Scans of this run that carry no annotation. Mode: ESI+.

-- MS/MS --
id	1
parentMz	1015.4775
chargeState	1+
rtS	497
# m/z (Th),int
951.480,100
1015.478,75
420.192,52
425.203,48
421.195,44
268.129,29
426.206,29
259.129,16
409.208,12
407.193,10

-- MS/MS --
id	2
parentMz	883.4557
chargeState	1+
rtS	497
# m/z (Th),int
386.207,100
209.128,41
150.091,31
181.133,15
381.177,12
295.165,8
469.244,8
215.103,7
268.129,7
292.165,5

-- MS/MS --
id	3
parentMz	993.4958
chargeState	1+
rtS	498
# m/z (Th),int
420.159,100
326.171,62
308.160,49
243.080,35
439.255,32
834.407,18
715.348,16
386.207,14
295.165,14
150.091,12

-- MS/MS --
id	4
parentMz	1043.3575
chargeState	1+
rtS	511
# m/z (Th),int
500.067,100
243.080,71
409.208,33
268.129,32
583.104,22
243.134,18
179.082,17
391.198,12
326.117,11
162.055,10

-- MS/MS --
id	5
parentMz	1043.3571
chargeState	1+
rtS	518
# m/z (Th),int
500.067,100
243.080,58
268.129,27
409.208,24
583.104,18
179.081,17
243.134,17
162.055,12
391.197,11
326.117,10

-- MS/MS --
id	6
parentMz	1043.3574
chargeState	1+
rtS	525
# m/z (Th),int
500.067,100
243.080,61
268.129,43
409.208,33
425.203,22
243.134,21
179.081,16
259.129,15
583.104,14
391.197,13

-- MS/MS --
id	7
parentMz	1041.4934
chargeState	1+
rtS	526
# m/z (Th),int
498.069,100
977.495,75
243.080,64
268.129,59
1041.493,55
409.208,34
425.203,33
243.134,23
179.081,21
426.206,21

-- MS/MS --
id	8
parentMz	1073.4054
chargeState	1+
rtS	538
# m/z (Th),int
308.160,100
326.171,96
500.067,90
439.255,45
243.079,41
498.102,13
795.256,12
179.081,10
375.073,9
914.314,9

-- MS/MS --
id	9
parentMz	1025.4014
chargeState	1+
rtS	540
# m/z (Th),int
466.116,100
209.128,31
230.000,20
268.129,19
425.203,16
181.133,14
259.129,14
407.192,9
549.153,9
465.121,7

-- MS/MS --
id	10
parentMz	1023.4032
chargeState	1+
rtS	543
# m/z (Th),int
464.118,100
209.128,28
228.002,20
425.203,18
268.129,18
259.129,13
181.133,12
547.155,10
407.192,9
158.081,5

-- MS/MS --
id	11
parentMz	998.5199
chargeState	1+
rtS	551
# m/z (Th),int
409.208,100
420.192,92
268.129,25
503.229,19
243.134,19
326.171,18
243.113,16
391.197,13
846.403,13
326.150,12

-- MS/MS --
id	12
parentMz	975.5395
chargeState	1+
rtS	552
# m/z (Th),int
386.207,100
324.155,51
342.166,39
455.250,35
150.091,17
209.128,17
800.455,10
420.192,8
435.224,8
681.397,7

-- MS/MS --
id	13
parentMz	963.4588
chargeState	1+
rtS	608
# m/z (Th),int
420.168,100
420.192,68
409.208,25
243.113,24
209.128,24
268.129,21
150.091,18
184.052,16
243.134,13
391.197,12

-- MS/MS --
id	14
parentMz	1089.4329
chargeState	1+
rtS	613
# m/z (Th),int
324.155,100
500.100,74
342.166,71
455.250,41
243.113,24
230.000,14
158.081,12
437.239,8
215.118,8
499.106,6

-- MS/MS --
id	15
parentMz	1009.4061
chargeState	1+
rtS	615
# m/z (Th),int
466.116,100
209.128,31
230.000,21
268.129,20
409.208,18
181.133,14
243.134,12
549.153,9
465.121,7
464.118,6

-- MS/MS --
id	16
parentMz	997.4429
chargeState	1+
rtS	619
# m/z (Th),int
454.153,100
243.113,34
184.052,20
268.129,19
409.208,18
215.118,13
243.134,12
537.190,9
391.198,6
120.081,6

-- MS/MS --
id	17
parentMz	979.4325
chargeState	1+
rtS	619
# m/z (Th),int
454.153,100
243.113,55
184.052,31
268.129,26
215.118,20
409.208,16
243.134,13
537.190,9
120.081,8
391.198,8

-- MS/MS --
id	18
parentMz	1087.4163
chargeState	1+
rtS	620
# m/z (Th),int
500.100,100
243.113,50
268.129,37
230.000,27
453.234,22
287.160,22
215.118,19
186.112,17
435.224,16
498.102,11

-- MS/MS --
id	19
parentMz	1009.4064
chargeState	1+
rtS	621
# m/z (Th),int
466.116,100
209.128,30
230.000,21
268.129,19
409.208,18
243.134,12
181.133,11
549.153,9
308.160,8
391.197,7

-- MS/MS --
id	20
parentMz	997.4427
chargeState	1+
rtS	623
# m/z (Th),int
454.153,100
243.113,39
184.052,22
409.208,21
268.129,19
215.118,13
243.134,12
537.190,10
391.197,8
120.081,6

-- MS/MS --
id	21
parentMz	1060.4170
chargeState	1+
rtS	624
# m/z (Th),int
500.100,100
409.208,68
268.129,41
243.113,29
243.134,27
583.137,16
308.160,13
230.000,13
391.197,12
215.118,9

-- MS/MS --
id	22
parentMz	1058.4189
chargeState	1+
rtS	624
# m/z (Th),int
498.102,100
409.208,52
268.129,32
243.113,28
243.134,20
581.139,15
228.002,15
391.197,10
215.118,10
308.160,9

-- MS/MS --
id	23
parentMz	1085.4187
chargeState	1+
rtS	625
# m/z (Th),int
498.102,100
243.113,39
268.129,36
453.234,26
228.002,23
287.160,20
435.224,18
186.113,16
215.118,15
581.140,11

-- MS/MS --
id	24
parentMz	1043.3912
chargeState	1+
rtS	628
# m/z (Th),int
500.100,100
243.113,47
230.000,25
268.129,24
409.208,20
215.118,17
243.134,14
391.198,9
583.137,9
499.106,7

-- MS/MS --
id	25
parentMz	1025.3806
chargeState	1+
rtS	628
# m/z (Th),int
500.100,100
243.113,63
230.000,39
268.129,33
215.118,26
243.134,20
409.208,20
120.081,17
391.198,12
583.137,9

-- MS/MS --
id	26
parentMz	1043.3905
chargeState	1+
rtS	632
# m/z (Th),int
500.100,100
243.113,49
268.129,27
230.000,25
409.208,23
243.134,18
215.118,18
583.137,10
391.198,8
120.081,8

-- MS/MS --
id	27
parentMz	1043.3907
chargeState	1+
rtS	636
# m/z (Th),int
500.100,100
243.113,48
268.129,28
230.000,26
409.208,24
215.118,18
243.134,15
391.197,10
120.081,9
583.137,8

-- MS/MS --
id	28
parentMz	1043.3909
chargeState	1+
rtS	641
# m/z (Th),int
500.100,100
243.113,47
230.000,31
268.129,27
409.208,24
215.118,18
243.134,17
391.197,10
120.081,9
499.105,8

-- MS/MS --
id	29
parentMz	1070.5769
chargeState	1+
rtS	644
# m/z (Th),int
386.207,100
209.128,32
150.091,30
384.213,23
215.139,17
469.244,13
181.133,10
391.197,10
409.208,9
197.128,7

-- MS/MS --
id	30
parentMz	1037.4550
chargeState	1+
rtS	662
# m/z (Th),int
464.118,100
326.171,94
308.160,87
439.255,46
209.128,19
228.002,16
181.133,8
167.082,7
352.186,6
759.307,6

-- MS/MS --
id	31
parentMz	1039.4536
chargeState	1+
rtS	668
# m/z (Th),int
326.171,100
466.116,100
308.160,91
439.255,43
230.000,24
500.100,23
243.113,20
209.128,20
354.202,16
268.129,12

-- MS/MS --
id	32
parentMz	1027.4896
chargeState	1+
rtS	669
# m/z (Th),int
326.171,100
454.152,97
308.160,92
439.255,48
243.113,27
184.052,14
215.118,8
749.342,6
167.081,6
567.236,6

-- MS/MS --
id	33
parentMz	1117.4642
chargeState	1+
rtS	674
# m/z (Th),int
352.186,100
500.100,63
370.197,52
483.281,33
243.112,22
186.112,18
229.999,11
465.270,8
215.118,8
353.189,7

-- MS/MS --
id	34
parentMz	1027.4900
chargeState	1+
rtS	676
# m/z (Th),int
326.171,100
454.153,97
308.160,89
439.255,50
243.113,28
184.052,13
215.118,8
167.081,7
567.237,6
749.342,6

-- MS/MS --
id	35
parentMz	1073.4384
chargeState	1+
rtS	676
# m/z (Th),int
326.171,100
308.160,97
500.100,74
439.255,41
243.112,25
230.000,13
215.118,9
167.081,7
499.105,7
327.174,7

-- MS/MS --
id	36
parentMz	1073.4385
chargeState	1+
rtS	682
# m/z (Th),int
326.171,100
308.160,94
500.100,76
439.255,39
243.113,26
230.000,16
215.118,9
167.081,8
309.164,7
327.174,6

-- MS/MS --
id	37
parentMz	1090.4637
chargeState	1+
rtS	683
# m/z (Th),int
326.171,100
500.100,70
308.160,69
439.255,60
243.113,19
230.000,8
327.174,6
498.102,6
215.118,6
914.347,6

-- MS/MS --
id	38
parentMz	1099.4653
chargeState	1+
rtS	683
# m/z (Th),int
420.191,100
243.113,34
483.245,25
150.091,22
317.170,20
503.229,12
216.123,10
215.118,10
268.129,8
465.234,7

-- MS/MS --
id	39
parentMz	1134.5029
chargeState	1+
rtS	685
# m/z (Th),int
420.192,100
483.245,44
243.113,22
1019.508,18
317.171,16
503.229,14
150.091,12
215.118,6
465.234,5
268.129,5

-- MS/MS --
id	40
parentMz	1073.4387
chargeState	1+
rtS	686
# m/z (Th),int
326.171,100
308.160,99
500.100,75
439.254,43
243.112,25
229.999,15
215.118,8
167.081,8
499.105,7
498.102,6

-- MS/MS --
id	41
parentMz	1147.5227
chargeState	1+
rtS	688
# m/z (Th),int
420.191,100
382.197,73
513.291,51
400.207,35
150.091,30
495.281,5
243.112,4

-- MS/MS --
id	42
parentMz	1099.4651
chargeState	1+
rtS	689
# m/z (Th),int
420.191,100
243.112,34
483.244,24
150.091,22
317.170,19
503.228,11
215.118,10
216.123,10
268.129,9
465.234,6

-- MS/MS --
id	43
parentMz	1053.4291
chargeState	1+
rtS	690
# m/z (Th),int
334.175,100
352.186,83
454.152,46
465.270,44
308.160,33
243.112,22
326.170,22
498.101,21
168.102,20
268.129,15

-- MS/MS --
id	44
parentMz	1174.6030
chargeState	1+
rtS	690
# m/z (Th),int
436.243,100
168.102,26
223.144,18
251.138,16
408.248,15
352.186,12
602.317,11
140.107,10
417.212,8
576.302,5

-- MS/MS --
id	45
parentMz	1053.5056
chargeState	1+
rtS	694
# m/z (Th),int
334.176,100
352.186,83
454.152,50
465.270,43
308.160,19
168.102,19
243.112,16
140.107,13
326.171,11
184.052,9

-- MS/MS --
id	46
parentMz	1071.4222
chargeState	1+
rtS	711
# m/z (Th),int
500.100,100
243.112,53
268.129,32
230.000,31
215.118,21
437.239,19
271.165,15
120.081,11
419.228,9
583.137,9

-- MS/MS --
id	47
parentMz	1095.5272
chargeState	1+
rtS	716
# m/z (Th),int
382.197,100
386.207,87
513.291,61
400.207,47
209.128,16
681.396,10
150.091,10
699.407,10
499.291,9
216.123,7

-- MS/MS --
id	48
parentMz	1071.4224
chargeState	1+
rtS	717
# m/z (Th),int
500.100,100
243.113,50
268.129,28
230.000,25
437.239,18
215.118,17
271.165,14
498.102,10
120.081,10
583.137,9

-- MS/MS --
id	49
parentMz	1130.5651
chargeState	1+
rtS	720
# m/z (Th),int
513.292,100
386.207,64
382.197,52
400.207,38
699.407,16
1015.570,10
681.396,9
800.454,8
209.128,6
499.291,6

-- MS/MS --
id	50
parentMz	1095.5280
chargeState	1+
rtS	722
# m/z (Th),int
382.197,100
386.207,87
513.292,60
400.207,46
209.128,16
681.396,10
150.091,9
699.407,9
499.291,8
216.123,7

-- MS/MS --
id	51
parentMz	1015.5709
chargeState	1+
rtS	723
# m/z (Th),int
382.197,100
386.207,72
400.207,26
513.291,21
209.128,20
150.091,15
216.123,10
188.128,9
495.281,8
681.396,8

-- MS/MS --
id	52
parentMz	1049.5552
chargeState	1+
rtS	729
# m/z (Th),int
382.197,100
420.191,57
400.207,25
243.112,20
513.291,20
150.091,15
188.128,11
216.123,10
715.380,6
215.118,6

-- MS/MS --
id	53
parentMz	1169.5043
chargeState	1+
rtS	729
# m/z (Th),int
1089.546,100
1071.535,96
334.175,10
382.197,9
168.102,8
436.244,8
420.191,8
243.112,7
268.129,6
308.160,6

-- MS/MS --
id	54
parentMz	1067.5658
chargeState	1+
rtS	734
# m/z (Th),int
382.197,100
420.191,64
513.291,34
400.207,30
243.112,17
150.091,15
216.123,8
188.128,8
715.380,7
533.275,7

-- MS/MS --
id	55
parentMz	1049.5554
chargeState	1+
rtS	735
# m/z (Th),int
382.197,100
420.191,55
400.208,25
243.113,20
513.292,19
150.091,14
216.123,10
188.128,10
715.381,6
215.118,5

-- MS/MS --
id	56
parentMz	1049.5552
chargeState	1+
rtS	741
# m/z (Th),int
382.197,100
420.191,58
400.207,23
243.113,22
513.292,19
150.091,15
216.123,11
188.128,10
715.381,7
533.275,6

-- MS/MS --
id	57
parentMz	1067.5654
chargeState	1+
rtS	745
# m/z (Th),int
382.197,100
420.191,67
513.292,33
400.208,31
243.113,18
150.091,17
188.128,9
216.123,8
715.381,7
533.276,6

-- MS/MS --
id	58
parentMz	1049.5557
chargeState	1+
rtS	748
# m/z (Th),int
382.197,100
420.191,57
400.207,24
243.112,20
513.291,19
150.091,17
188.128,11
216.123,10
715.380,7
215.118,6

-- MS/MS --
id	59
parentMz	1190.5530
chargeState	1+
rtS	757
# m/z (Th),int
436.244,100
168.102,82
454.152,48
223.144,42
140.107,35
334.176,35
251.139,32
408.249,27
243.112,22
184.052,16

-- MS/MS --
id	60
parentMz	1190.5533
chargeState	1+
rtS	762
# m/z (Th),int
436.243,100
168.102,70
334.175,44
223.144,33
140.107,29
251.138,26
454.152,25
408.249,22
243.112,12
241.154,11

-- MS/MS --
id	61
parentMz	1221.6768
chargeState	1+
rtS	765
# m/z (Th),int
436.244,100
334.176,84
632.365,82
352.186,80
519.281,48
168.102,32
251.139,21
537.291,19
223.144,16
140.107,15

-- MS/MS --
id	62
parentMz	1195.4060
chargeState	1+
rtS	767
# m/z (Th),int
368.181,100
499.275,42
386.191,39
500.099,38
243.112,14
202.107,6
369.184,6
174.112,6
229.999,5
498.102,5

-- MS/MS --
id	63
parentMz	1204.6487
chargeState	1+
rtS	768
# m/z (Th),int
334.175,100
436.243,87
352.186,73
632.364,49
168.102,41
519.280,40
251.138,24
223.144,19
140.107,16
408.248,14

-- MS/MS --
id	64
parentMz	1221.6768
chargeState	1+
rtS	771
# m/z (Th),int
436.244,100
632.365,85
334.176,79
352.186,75
519.281,49
168.102,30
537.291,20
251.139,19
223.144,16
408.249,13

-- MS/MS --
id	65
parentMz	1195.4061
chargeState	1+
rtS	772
# m/z (Th),int
368.181,100
500.099,52
386.192,43
499.275,43
243.112,18
498.102,7
369.184,6
229.999,6
215.118,5
795.288,5

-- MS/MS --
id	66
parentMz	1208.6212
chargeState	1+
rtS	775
# m/z (Th),int
513.291,100
382.197,86
400.207,48
464.117,48
436.244,15
777.317,13
168.102,13
334.176,11
140.107,8
759.306,7

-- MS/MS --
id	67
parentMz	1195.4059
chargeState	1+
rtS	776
# m/z (Th),int
368.181,100
382.197,59
500.099,53
386.191,47
499.275,44
513.291,38
383.200,30
400.207,28
466.115,25
243.112,19

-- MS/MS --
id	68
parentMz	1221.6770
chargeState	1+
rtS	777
# m/z (Th),int
436.244,100
334.175,86
632.365,85
352.186,78
519.281,57
168.102,37
251.139,24
537.291,19
223.144,16
140.107,16

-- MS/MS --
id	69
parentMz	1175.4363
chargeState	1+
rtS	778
# m/z (Th),int
382.197,100
466.115,43
513.291,41
400.207,39
209.128,10
216.123,8
188.128,7
383.200,7
761.304,5
464.117,5

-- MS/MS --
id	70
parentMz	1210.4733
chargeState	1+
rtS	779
# m/z (Th),int
513.291,100
382.196,78
400.207,48
466.115,39
514.294,9
779.314,8
383.200,7
495.280,6
464.117,6
761.303,6

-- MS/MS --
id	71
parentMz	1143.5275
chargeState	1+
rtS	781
# m/z (Th),int
382.196,100
420.191,69
513.291,45
400.207,39
243.112,19
150.091,11
216.123,8
729.395,8
533.275,7
747.406,7

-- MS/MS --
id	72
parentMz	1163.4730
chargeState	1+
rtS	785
# m/z (Th),int
382.197,100
513.292,43
454.152,43
400.208,38
243.113,12
216.123,8
749.342,8
188.128,8
495.281,6
767.352,6

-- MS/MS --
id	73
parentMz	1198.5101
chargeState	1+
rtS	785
# m/z (Th),int
513.292,100
382.197,77
400.208,44
454.153,39
767.352,15
749.342,8
868.400,7
243.113,7
495.281,6
567.237,6

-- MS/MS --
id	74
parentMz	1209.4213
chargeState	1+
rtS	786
# m/z (Th),int
382.197,100
513.291,36
400.207,34
500.100,31
243.112,11
188.128,9
216.123,9
383.200,8
229.999,5
495.281,4

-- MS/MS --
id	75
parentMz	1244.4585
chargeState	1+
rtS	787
# m/z (Th),int
513.292,100
382.197,92
400.208,52
500.100,39
813.299,9
514.295,9
243.113,8
383.200,7
495.281,6
188.128,6

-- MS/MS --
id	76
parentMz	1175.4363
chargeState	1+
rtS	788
# m/z (Th),int
382.197,100
513.292,47
400.208,42
466.116,42
209.128,12
436.244,10
216.123,8
383.200,8
168.102,7
188.128,7

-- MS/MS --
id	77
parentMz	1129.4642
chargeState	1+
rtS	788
# m/z (Th),int
382.197,100
500.100,27
400.207,24
513.292,17
243.113,15
216.123,12
188.128,11
383.200,7
230.000,7
420.191,5

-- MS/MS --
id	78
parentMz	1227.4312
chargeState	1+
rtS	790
# m/z (Th),int
382.197,100
513.292,58
400.208,44
500.100,36
243.113,9
383.200,7
216.123,7
188.128,7
514.295,5
495.281,5

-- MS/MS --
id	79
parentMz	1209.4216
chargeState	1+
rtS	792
# m/z (Th),int
382.197,100
513.292,34
400.207,33
500.100,31
243.113,12
188.128,9
383.200,8
216.123,8
495.281,5
317.170,5

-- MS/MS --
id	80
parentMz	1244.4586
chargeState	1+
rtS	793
# m/z (Th),int
513.291,100
382.197,94
400.207,52
500.100,36
514.295,10
243.113,8
813.299,8
188.128,7
383.200,7
216.123,6

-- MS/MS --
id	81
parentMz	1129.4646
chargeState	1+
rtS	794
# m/z (Th),int
382.197,100
500.100,29
400.208,23
513.292,16
243.113,15
188.128,13
216.123,12
230.000,7
383.200,7
215.118,6

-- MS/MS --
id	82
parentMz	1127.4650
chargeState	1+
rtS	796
# m/z (Th),int
382.197,100
498.102,32
400.208,21
243.113,14
513.292,13
188.128,11
216.123,10
228.002,8
215.118,6

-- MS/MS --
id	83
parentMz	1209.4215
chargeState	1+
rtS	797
# m/z (Th),int
382.197,100
513.292,34
400.208,33
500.100,32
243.113,12
188.128,8
216.123,8
383.200,6
495.281,4
230.000,4

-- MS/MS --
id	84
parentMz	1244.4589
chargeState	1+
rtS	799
# m/z (Th),int
513.292,100
382.197,98
400.208,51
500.100,38
813.299,11
514.295,9
243.113,9
383.200,7
188.128,7
216.123,6

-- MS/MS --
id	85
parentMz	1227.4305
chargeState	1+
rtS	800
# m/z (Th),int
382.197,100
513.292,55
400.208,40
500.100,33
243.113,9
383.200,8
188.128,7
216.123,6
495.281,5
317.170,5

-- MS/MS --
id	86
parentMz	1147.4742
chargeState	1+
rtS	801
# m/z (Th),int
382.197,100
400.208,30
513.292,30
500.100,26
420.191,15
243.113,12
188.128,9
216.123,8
383.200,6
230.000,6

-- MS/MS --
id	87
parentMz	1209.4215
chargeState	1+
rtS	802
# m/z (Th),int
382.197,100
513.291,35
400.207,34
500.100,32
243.113,11
188.128,9
216.123,9
383.200,8
230.000,5
795.289,5

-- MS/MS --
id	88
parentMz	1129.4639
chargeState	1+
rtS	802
# m/z (Th),int
382.197,100
500.100,29
400.207,25
513.292,20
243.113,16
188.128,14
216.123,11
420.191,9
215.118,6
230.000,6

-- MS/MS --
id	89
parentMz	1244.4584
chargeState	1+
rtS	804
# m/z (Th),int
513.292,100
382.197,91
400.208,48
500.100,34
243.113,10
813.300,9
514.295,8
216.123,7
188.128,6
495.281,6

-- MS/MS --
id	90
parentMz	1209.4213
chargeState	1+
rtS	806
# m/z (Th),int
382.197,100
513.292,35
400.207,34
500.100,33
243.113,11
188.128,7
216.123,7
383.200,7
230.000,5
495.281,5

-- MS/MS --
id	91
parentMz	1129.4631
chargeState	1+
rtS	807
# m/z (Th),int
382.197,100
500.100,29
400.207,24
513.292,16
243.113,15
216.123,12
188.128,10
230.000,8
420.191,7
215.118,7

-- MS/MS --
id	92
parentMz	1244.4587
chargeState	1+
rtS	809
# m/z (Th),int
513.292,100
382.197,90
400.207,56
500.100,41
243.113,10
813.299,10
514.295,8
383.200,7
495.281,7
795.288,7

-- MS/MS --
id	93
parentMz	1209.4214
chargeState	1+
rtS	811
# m/z (Th),int
382.197,100
513.291,37
500.100,34
400.207,34
243.112,12
216.123,7
383.200,7
188.128,7
495.281,5
498.102,5

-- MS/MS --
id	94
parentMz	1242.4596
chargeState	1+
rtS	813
# m/z (Th),int
513.291,100
382.197,87
400.207,50
498.102,41
811.301,12
243.112,10
793.291,6
495.281,6
188.128,5
228.001,5

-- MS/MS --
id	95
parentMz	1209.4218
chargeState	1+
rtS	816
# m/z (Th),int
382.197,100
513.291,37
400.207,36
500.100,33
243.112,13
383.200,9
188.128,8
216.123,7
495.281,6
498.102,5

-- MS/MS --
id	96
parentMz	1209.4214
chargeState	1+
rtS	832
# m/z (Th),int
382.197,100
513.291,46
400.207,36
500.100,11
188.128,8
383.200,7
243.112,6
514.295,5
216.123,5

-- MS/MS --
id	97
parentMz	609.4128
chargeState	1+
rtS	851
# m/z (Th),int
291.193,100
341.208,79
315.193,46
316.196,9
323.198,8
317.208,7

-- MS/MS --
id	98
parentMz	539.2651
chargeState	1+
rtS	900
# m/z (Th),int
289.147,100
539.265,60
307.158,24
330.174,9

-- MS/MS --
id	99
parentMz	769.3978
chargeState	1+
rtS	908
# m/z (Th),int
384.274,100
769.397,87
385.277,67
406.256,48
188.092,44
386.280,30
189.095,15
294.242,12
407.259,8
295.246,8

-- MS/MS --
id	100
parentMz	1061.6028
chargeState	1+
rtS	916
# m/z (Th),int
678.336,100
578.284,71
622.274,12

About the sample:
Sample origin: Cyanobacteria
MS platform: Q Exactive
Study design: Cyanobacterial crude extract, solid-phase extraction fractions and a purified Rivulariapeptolide were screened by high-resolution MS/MS. The aim was to find and characterise Rivulariapeptolide derivatives. There is no replicated experimental design.
Preparation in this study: Crude extract, SPE fractions and purified compound analysed by UHR-MS/MS on a Q Exactive at 140k resolution.
Method: Q Exactive, 140k resolution
Dataset: MS/MS screening of Rivulariapeptolide Extracts
Keywords: Natural Products, Rivulariapeptolide, MS/MS
MassIVE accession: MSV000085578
